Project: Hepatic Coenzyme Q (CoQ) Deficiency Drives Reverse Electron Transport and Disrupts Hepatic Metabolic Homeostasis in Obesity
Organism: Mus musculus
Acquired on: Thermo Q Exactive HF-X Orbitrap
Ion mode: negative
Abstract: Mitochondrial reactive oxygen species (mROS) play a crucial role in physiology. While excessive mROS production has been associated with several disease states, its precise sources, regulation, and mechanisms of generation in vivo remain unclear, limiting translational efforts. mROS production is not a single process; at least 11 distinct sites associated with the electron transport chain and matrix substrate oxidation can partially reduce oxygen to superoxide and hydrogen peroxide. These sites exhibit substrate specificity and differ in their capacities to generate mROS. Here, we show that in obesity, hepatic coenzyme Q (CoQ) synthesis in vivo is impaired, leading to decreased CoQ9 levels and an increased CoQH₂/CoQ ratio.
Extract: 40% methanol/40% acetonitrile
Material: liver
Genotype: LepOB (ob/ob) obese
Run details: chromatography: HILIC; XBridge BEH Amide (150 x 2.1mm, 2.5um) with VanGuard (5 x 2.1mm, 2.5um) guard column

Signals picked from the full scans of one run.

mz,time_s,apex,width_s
421.002,124,6.1e4,16
463.012,124,5.5e4,22
141.048,124,5.3e4,20
174.017,124,5.3e4,7
99.926,124,4.7e4,14
345.016,124,4.1e4,20
132.896,124,4.0e4,16
206.082,124,3.4e4,11
251.839,124,3.2e4,32
414.985,124,2.5e4,22
187.953,124,2.3e4,14
187.840,124,2.3e4,13
201.855,124,2.0e4,32
184.919,124,1.9e4,33
137.927,124,1.8e4,14
143.991,124,1.7e4,15
268.851,124,1.6e4,30
198.954,124,1.4e4,16
356.955,124,1.4e4,11
122.022,124,1.4e4,26
359.015,124,1.3e4,12
235.954,124,1.3e4,10
398.953,124,1.3e4,14
136.834,124,1.2e4,7
381.009,125,1.3e5,33
246.981,125,1.0e5,32
204.971,125,7.8e4,32
173.958,125,7.8e4,16
196.994,125,6.6e4,20
181.917,125,6.1e4,11
117.929,125,5.3e4,28
404.971,125,4.9e4,32
232.979,125,4.8e4,19
263.013,125,4.7e4,33
127.001,125,4.4e4,37
134.894,125,4.1e4,11
202.109,125,3.8e4,12
270.943,125,3.4e4,28
252.970,125,3.2e4,25
96.977,125,3.1e4,26
232.925,125,2.8e4,23
387.026,125,2.8e4,20
486.974,125,2.4e4,16
114.934,125,2.3e4,23
208.935,125,2.0e4,15
188.940,125,1.9e4,32
135.971,125,1.9e4,36
118.927,125,1.8e4,14
137.987,125,1.5e4,15
176.844,125,1.4e4,19
219.999,125,1.2e4,19
434.949,125,1.2e4,21
256.996,127,1.4e5,36
181.010,127,1.2e5,35
194.906,127,1.2e5,15
192.067,127,9.2e4,7
305.023,127,9.2e4,36
273.886,127,5.8e4,22
218.999,127,5.1e4,32
240.964,127,4.3e4,35
174.955,127,4.1e4,22
286.974,127,4.1e4,32
456.995,127,3.2e4,33
238.757,127,2.6e4,11
346.929,127,2.5e4,30
142.996,127,2.5e4,16
444.963,127,2.2e4,15
155.947,127,2.1e4,18
368.977,127,1.9e4,29
416.976,127,1.8e4,20
114.936,127,1.7e4,29
496.988,127,1.6e4,18
90.971,127,1.5e4,38
270.850,127,1.4e4,10
336.776,127,1.4e4,23
192.879,127,1.4e4,31
150.948,127,1.3e4,11
538.998,127,1.2e4,14
236.759,128,1.1e5,11
134.837,128,3.3e4,26
132.840,128,3.0e4,18
254.961,128,3.0e4,28
270.977,128,2.3e4,10
140.956,128,2.2e4,41
203.853,128,2.1e4,13
180.942,128,2.0e4,10
224.993,128,1.6e4,22
310.935,128,1.6e4,27
252.966,128,1.5e4,8
304.918,128,1.5e4,17
258.987,128,1.5e4,32
214.135,128,1.4e4,31
111.009,130,1.0e5,14
227.067,130,7.6e4,7
182.922,130,4.3e4,21
280.957,130,2.9e4,32
146.966,130,2.3e4,16
103.004,131,6.3e4,10
178.944,131,5.8e4,12
328.984,131,5.0e4,29
362.960,131,3.4e4,29
180.943,131,2.7e4,6
162.960,131,2.5e4,30
467.301,131,2.3e4,7
195.906,131,2.2e4,15
100.986,131,2.1e4,28
228.932,131,1.8e4,32
246.848,131,1.6e4,28
236.953,131,1.4e4,13
677.356,131,1.3e4,10
492.963,131,1.3e4,8
246.805,131,1.3e4,10
427.019,131,1.2e4,11
237.092,131,1.2e4,8
414.097,134,8.7e4,8
134.895,134,2.9e4,8
385.861,134,2.6e4,6
185.007,134,2.3e4,8
113.022,134,1.8e4,10
193.036,134,1.7e4,8
139.897,134,1.3e4,15
103.004,135,1.3e5,5
75.009,135,9.7e4,8
165.006,135,5.1e4,6
298.926,135,4.6e4,6
154.026,135,3.0e4,6
165.056,135,2.8e4,8
352.946,135,2.2e4,29
277.020,136,1.5e5,7
604.144,136,1.1e5,5
294.047,136,7.2e4,5
83.014,136,6.5e4,6
182.922,136,3.9e4,15
496.117,136,2.0e4,5
496.099,136,1.9e4,8
122.976,136,1.8e4,14
172.098,138,1.5e5,8
258.026,138,8.0e4,12
494.120,138,6.9e4,7
221.031,138,4.0e4,15
130.088,138,1.9e4,8
253.032,139,1.4e5,12
85.030,139,1.3e5,30
191.020,139,1.1e5,14
365.037,139,1.0e5,10
276.036,139,1.0e5,12
83.014,139,8.7e4,14
115.004,139,3.6e4,19
175.025,139,3.6e4,11
275.052,139,3.3e4,12
130.015,139,3.3e4,14
381.079,139,3.1e4,10
250.057,139,3.1e4,13
383.047,139,3.0e4,10
382.063,139,3.0e4,7
84.009,139,2.7e4,11
337.016,139,2.2e4,13
128.036,139,1.6e4,14
127.004,139,1.4e4,14
199.059,139,1.2e4,7
103.957,141,1.2e5,9
87.009,141,1.2e5,12
101.025,141,4.1e4,30
158.082,141,3.6e4,10
255.013,141,2.8e4,14
270.908,141,2.8e4,9
118.015,141,2.3e4,14
272.039,141,2.1e4,15
181.012,141,1.8e4,13
161.885,141,1.8e4,6
250.064,141,1.5e4,6
272.906,141,1.4e4,7
144.030,141,1.3e4,12
140.987,142,2.5e4,10
194.991,142,2.3e4,11
168.913,142,2.1e4,12
236.759,144,1.1e5,10
428.112,144,6.0e4,14
181.917,144,3.3e4,6
373.078,144,2.7e4,7
355.068,144,1.9e4,6
180.943,145,2.1e4,9
291.945,145,1.9e4,14
164.929,145,1.4e4,17
178.944,146,8.2e4,11
236.048,146,5.1e4,9
410.987,146,2.1e4,28
238.046,146,1.8e4,9
182.940,146,1.3e4,10
132.896,148,4.3e4,12
140.985,148,2.1e4,6
141.078,148,2.1e4,48
166.018,148,1.9e4,6
137.024,148,1.3e4,10
118.970,149,7.8e4,12
159.870,149,3.8e4,18
222.937,149,2.7e4,7
134.809,149,1.7e4,7
121.944,149,1.6e4,13
132.813,149,1.5e4,7
96.993,149,1.5e4,22
156.965,149,1.5e4,8
190.055,149,1.4e4,7
140.957,149,1.3e4,8
157.872,150,9.6e4,16
119.947,150,4.9e4,12
230.998,150,3.7e4,28
198.892,150,2.8e4,7
232.951,150,2.7e4,11
356.965,150,2.4e4,8
74.962,150,2.2e4,14
396.957,150,1.8e4,5
314.954,150,1.7e4,9
124.906,150,1.7e4,26
298.923,150,1.6e4,7
274.879,150,1.5e4,8
142.967,150,1.5e4,25
170.024,150,1.4e4,5
229.791,150,1.2e4,36
127.897,152,1.5e5,9
146.028,152,3.3e4,8
134.951,152,2.8e4,12
132.952,152,2.8e4,14
378.242,152,1.6e4,7
143.029,152,1.6e4,14
200.890,152,1.5e4,7
326.111,154,1.6e5,7
398.101,154,1.3e5,7
150.948,154,8.3e4,13
274.962,154,4.0e4,28
224.804,154,3.8e4,19
266.090,154,3.4e4,7
250.835,154,3.1e4,8
152.945,154,2.5e4,11
250.917,154,1.9e4,12
308.876,154,1.7e4,8
332.920,154,1.6e4,8
135.051,154,1.6e4,9
242.997,154,1.6e4,11
190.879,154,1.5e4,6
131.035,154,1.4e4,9
255.822,154,1.4e4,17
252.914,154,1.4e4,9
199.805,156,8.3e4,11
226.934,156,2.1e4,15
310.873,156,1.9e4,7
266.865,156,1.7e4,7
248.838,156,1.7e4,8
226.808,156,1.3e4,15
96.922,157,1.3e5,11
303.083,157,4.4e4,7
184.862,157,2.9e4,8
286.829,157,2.8e4,11
242.821,157,2.6e4,8
132.924,157,2.3e4,16
136.834,157,2.0e4,36
228.016,157,1.8e4,19
268.862,157,1.8e4,7
350.948,157,1.2e4,18
195.811,159,1.3e5,11
132.900,159,9.1e4,18
137.892,159,5.9e4,18
229.013,159,3.4e4,18
244.818,159,3.2e4,5
228.870,159,2.7e4,15
175.826,159,2.4e4,11
186.859,159,2.3e4,10
201.802,159,2.2e4,17
284.831,159,1.9e4,7
138.890,159,1.3e4,18
124.988,160,8.6e4,25
212.840,160,5.2e4,13
112.052,160,3.7e4,7
328.757,160,3.7e4,14
152.937,160,3.1e4,11
382.695,160,2.4e4,8
117.019,160,2.3e4,7
214.833,160,2.1e4,18
154.934,160,2.1e4,11
238.801,160,2.1e4,5
376.704,160,2.0e4,7
119.062,160,1.8e4,60
442.677,160,1.6e4,8
134.479,160,1.3e4,26
274.792,160,1.2e4,7
446.671,160,1.2e4,8
162.839,161,7.9e4,14
221.030,161,4.6e4,8
258.764,161,4.6e4,8
145.003,161,3.6e4,24
205.887,161,2.5e4,7
244.023,161,2.4e4,13
132.812,161,2.3e4,31
318.720,161,2.3e4,7
284.775,161,2.2e4,9
268.775,161,1.5e4,7
282.778,161,1.4e4,7
135.031,163,6.5e4,5
134.884,163,6.0e4,11
256.767,163,5.9e4,8
140.976,163,5.8e4,7
70.946,163,4.8e4,7
72.943,163,3.9e4,7
312.729,163,3.3e4,7
220.971,163,3.0e4,10
132.924,163,2.4e4,27
150.860,163,2.3e4,5
87.973,163,2.2e4,7
193.979,163,1.8e4,5
257.829,163,1.6e4,5
177.860,163,1.5e4,5
296.617,163,1.5e4,7
206.823,164,1.4e5,8
327.072,164,1.0e5,7
210.932,164,1.0e5,9
142.973,164,5.6e4,7
316.723,164,4.8e4,8
330.919,164,4.6e4,7
150.861,164,4.3e4,7
286.912,164,3.7e4,7
195.976,164,3.3e4,5
200.932,164,3.1e4,5
108.902,164,3.1e4,10
209.934,164,2.9e4,9
288.909,164,2.1e4,12
413.088,164,1.7e4,13
203.890,164,1.6e4,5
259.023,165,1.5e5,10
170.911,165,1.5e5,17
177.041,165,1.1e5,7
160.842,165,1.1e5,17
213.017,165,1.1e5,7
210.842,165,1.1e5,13
208.845,165,8.0e4,13
272.795,165,7.9e4,11
118.970,165,7.2e4,18
314.726,165,7.0e4,13
154.881,165,6.1e4,11
241.012,165,5.5e4,11
254.770,165,5.3e4,7
261.020,165,4.5e4,10
159.845,165,4.2e4,8
324.737,165,4.0e4,9
215.014,165,3.4e4,9
128.901,167,1.3e5,17
98.967,167,1.1e5,18
153.869,167,7.0e4,4
155.866,167,5.1e4,4
173.005,167,4.2e4,13
130.957,167,3.3e4,17
130.898,167,3.0e4,6
245.007,167,2.7e4,26
243.009,167,2.5e4,11
182.950,167,2.0e4,11
276.959,167,2.0e4,12
119.947,169,3.0e4,7
134.779,170,3.2e4,39
132.784,170,3.1e4,39
314.954,170,1.9e4,7
185.043,170,1.8e4,5
159.870,171,4.2e4,16
152.002,171,3.5e4,11
222.937,171,2.5e4,7
209.095,171,1.6e4,8
262.929,171,1.5e4,8
304.940,171,1.3e4,11
102.064,171,1.2e4,43
227.794,173,7.7e4,40
157.872,173,7.5e4,17
290.945,173,5.3e4,23
300.010,173,3.3e4,38
163.908,173,2.5e4,32
245.013,173,2.2e4,7
175.996,173,1.9e4,38
106.981,173,1.8e4,5
206.995,173,1.7e4,5
374.993,174,6.0e4,38
480.104,174,5.5e4,5
158.909,174,5.2e4,10
132.840,174,5.0e4,18
147.030,174,4.1e4,35
157.871,174,3.7e4,20
317.019,174,3.5e4,7
79.957,174,2.6e4,5
212.835,174,2.3e4,18
332.982,174,2.2e4,34
556.091,174,2.1e4,5
125.991,174,2.1e4,5
216.945,174,1.7e4,21
161.009,174,1.5e4,24
158.939,174,1.2e4,10
300.040,175,6.3e4,7
315.026,175,6.2e4,5
214.996,175,5.9e4,7
193.014,175,4.9e4,5
321.043,175,4.9e4,5
397.029,175,4.7e4,5
132.897,175,3.8e4,8
158.034,175,3.7e4,5
194.046,175,3.3e4,7
